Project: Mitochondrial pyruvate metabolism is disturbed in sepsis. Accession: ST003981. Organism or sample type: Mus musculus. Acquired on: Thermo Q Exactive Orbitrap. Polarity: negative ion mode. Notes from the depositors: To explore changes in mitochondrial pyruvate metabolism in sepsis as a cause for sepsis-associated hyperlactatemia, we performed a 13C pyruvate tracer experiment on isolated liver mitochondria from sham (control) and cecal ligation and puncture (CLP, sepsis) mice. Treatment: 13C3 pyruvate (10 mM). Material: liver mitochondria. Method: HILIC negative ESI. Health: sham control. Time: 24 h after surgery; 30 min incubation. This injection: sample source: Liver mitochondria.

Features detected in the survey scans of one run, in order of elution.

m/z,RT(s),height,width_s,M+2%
349.266,1596,6.2e6,15,-
697.537,1596,3.0e6,12,11
259.136,1596,7.6e5,15,-
480.216,1596,5.6e5,15,-
398.253,1597,5.7e5,43,-
629.464,1598,1.0e6,14,-
241.191,1598,7.0e5,19,-
393.274,1599,5.2e5,28,-
355.258,1600,4.1e6,46,-
300.216,1600,2.4e6,22,-
356.242,1600,7.7e5,30,-
227.165,1600,1.3e6,15,-
384.240,1600,5.9e5,13,-
347.232,1600,5.0e5,49,-
183.027,1600,4.9e5,50,-
340.247,1600,4.7e5,21,-
306.206,1601,5.1e6,13,-
208.134,1601,2.7e6,30,-
128.108,1601,2.2e6,26,-
222.149,1601,1.9e6,25,-
356.261,1601,8.7e5,44,-
256.191,1602,2.5e6,15,-
373.269,1602,1.1e6,24,-
575.417,1603,1.5e6,19,-
328.222,1603,9.3e5,18,-
423.321,1603,6.4e5,20,-
350.270,1603,6.1e5,14,-
266.211,1603,4.7e6,19,-
213.168,1604,1.5e6,18,-
394.292,1604,5.2e5,18,-
307.209,1604,9.7e5,13,-
359.224,1604,5.6e5,33,-
380.242,1605,5.1e5,24,-
200.165,1605,1.8e6,25,-
409.269,1605,1.0e6,16,-
312.289,1607,1.2e7,19,-
342.299,1607,4.6e6,17,-
358.221,1607,2.4e6,37,-
317.198,1607,1.4e6,17,-
334.177,1607,6.9e5,20,-
212.165,1607,1.2e7,20,-
174.113,1607,7.4e5,146,-
267.215,1608,9.0e5,19,-
224.165,1608,6.9e6,15,-
299.204,1608,1.1e6,45,-
260.186,1608,8.5e5,26,-
326.232,1609,7.9e6,25,-
356.205,1609,2.3e6,19,-
324.216,1609,1.2e6,52,-
302.188,1609,7.3e5,18,-
271.202,1609,5.3e5,17,-
281.222,1609,1.2e7,21,-
343.302,1609,9.5e5,15,-
352.211,1609,5.7e5,126,-
525.354,1609,4.6e5,29,-
467.301,1611,2.7e6,13,-
407.278,1611,1.2e6,13,-
115.076,1611,1.6e6,18,-
100.933,1612,1.3e7,23,-
379.222,1612,5.3e5,25,-
209.165,1612,4.5e5,64,-
468.304,1612,7.7e5,13,-
414.304,1612,5.7e5,27,-
157.123,1613,1.1e7,18,-
268.191,1614,1.2e7,25,-
313.212,1614,1.9e6,25,-
125.097,1614,1.4e6,25,-
372.237,1614,1.5e6,21,-
295.237,1614,1.5e6,38,-
265.180,1614,1.4e6,16,-
293.186,1614,1.4e6,14,-
275.185,1615,1.3e6,21,-
357.273,1615,1.2e6,22,-
290.196,1615,1.7e6,17,-
87.043,1616,1.2e6,13,-
716.532,1616,8.7e5,8,-
262.180,1617,9.5e5,28,-
650.474,1618,9.9e5,11,-
367.245,1618,9.4e5,3,-
367.268,1618,7.5e5,14,-
369.237,1618,1.6e6,29,-
666.469,1618,6.0e5,13,-
463.247,1618,4.9e5,13,-
128.108,1619,2.0e6,15,-
735.526,1619,3.1e6,10,10
467.185,1619,1.7e6,13,-
368.256,1619,1.4e6,13,-
677.485,1619,1.0e6,12,-
757.508,1619,8.3e5,11,-
651.478,1619,4.6e5,10,-
449.262,1620,3.8e6,12,-
430.255,1621,6.2e5,14,-
245.186,1622,2.2e6,20,-
309.217,1623,3.8e6,17,-
220.134,1623,8.1e5,18,-
648.459,1623,4.5e5,14,-
367.242,1623,4.9e5,13,-
377.273,1623,4.8e5,21,-
339.299,1624,7.9e6,20,-
278.175,1624,3.5e6,14,14
348.216,1624,1.3e6,29,-
663.468,1624,4.6e5,14,-
169.123,1625,9.2e5,37,-
707.568,1625,7.8e5,11,-
285.217,1625,6.6e5,35,-
717.515,1625,4.5e5,11,-
399.285,1626,1.9e6,17,-
415.316,1626,6.1e5,32,-
395.290,1626,2.4e6,38,-
375.276,1626,1.5e6,20,-
169.087,1626,9.0e5,19,-
212.201,1626,5.4e5,13,-
349.247,1627,5.7e6,20,-
355.230,1628,2.8e6,17,-
340.303,1628,1.7e6,19,-
396.293,1628,6.3e5,33,-
480.343,1629,1.4e6,22,-
666.614,1629,1.0e6,11,-
295.201,1630,3.4e6,23,-
335.240,1630,1.0e6,14,-
339.263,1630,8.5e5,18,-
293.222,1630,8.4e5,21,-
168.103,1630,8.4e5,61,-
181.123,1630,6.7e5,20,-
386.253,1630,6.7e5,39,-
366.299,1630,6.0e5,14,-
408.308,1630,2.6e6,13,-
405.274,1630,5.2e5,40,-
252.196,1631,1.4e6,20,-
386.325,1631,4.6e5,10,-
334.237,1631,5.0e6,13,-
237.136,1631,2.9e6,17,-
514.284,1631,1.7e6,12,-
315.227,1631,7.1e5,21,-
354.226,1632,1.5e7,16,-
414.368,1632,1.4e6,17,-
330.182,1632,9.3e5,16,-
316.211,1632,8.9e5,24,-
422.293,1632,8.8e5,16,-
436.309,1632,6.6e5,15,-
547.327,1632,4.7e5,14,-
355.221,1632,8.6e5,35,-
327.190,1632,8.5e5,15,-
329.243,1633,2.9e6,14,-
299.232,1633,1.9e6,20,-
99.009,1633,1.0e6,205,-
251.152,1634,4.0e6,15,-
435.285,1634,2.3e6,13,-
621.521,1634,6.9e5,12,-
100.933,1634,1.1e7,7,-
653.619,1634,9.3e5,11,-
227.212,1634,9.1e5,13,-
278.211,1634,5.4e5,22,-
447.133,1634,4.9e5,11,-
330.246,1635,5.2e5,13,-
436.288,1636,6.4e5,14,-
270.206,1636,7.0e6,26,-
557.490,1636,9.6e5,7,-
570.485,1636,7.9e5,11,-
283.201,1636,4.8e5,17,-
312.177,1637,3.8e6,11,-
126.129,1637,2.6e6,13,-
525.390,1637,8.5e5,10,-
326.162,1637,5.5e5,13,-
325.157,1637,5.3e5,10,-
294.217,1637,5.2e5,28,-
313.200,1637,5.0e5,16,-
394.181,1637,4.7e5,11,-
609.521,1638,8.0e5,13,-
331.230,1638,7.1e5,22,-
340.178,1638,5.0e5,13,-
394.269,1638,1.2e6,22,-
252.160,1639,1.8e6,28,-
387.248,1639,7.4e5,20,-
501.390,1639,6.6e5,12,-
330.227,1640,4.2e6,22,-
318.182,1640,1.2e6,29,-
513.390,1640,1.2e6,13,-
251.175,1640,9.6e5,17,-
306.183,1640,5.6e5,22,-
267.207,1640,4.8e5,14,-
100.933,1640,1.2e7,27,-
271.210,1640,1.1e6,24,-
234.149,1640,7.1e5,21,-
224.201,1641,7.6e5,13,-
397.306,1642,1.8e6,29,-
337.284,1642,1.7e6,24,-
194.155,1643,5.9e5,24,-
511.375,1644,6.6e5,17,-
362.279,1645,1.0e6,13,-
320.179,1645,4.6e5,26,-
248.165,1645,4.6e5,47,-
373.261,1646,4.6e5,16,-
277.179,1646,6.0e6,13,-
329.206,1646,1.3e6,16,-
316.167,1646,7.7e5,18,-
237.116,1647,7.9e5,12,-
167.071,1647,6.4e5,18,-
325.248,1647,6.2e5,52,-
410.253,1647,6.0e5,67,-
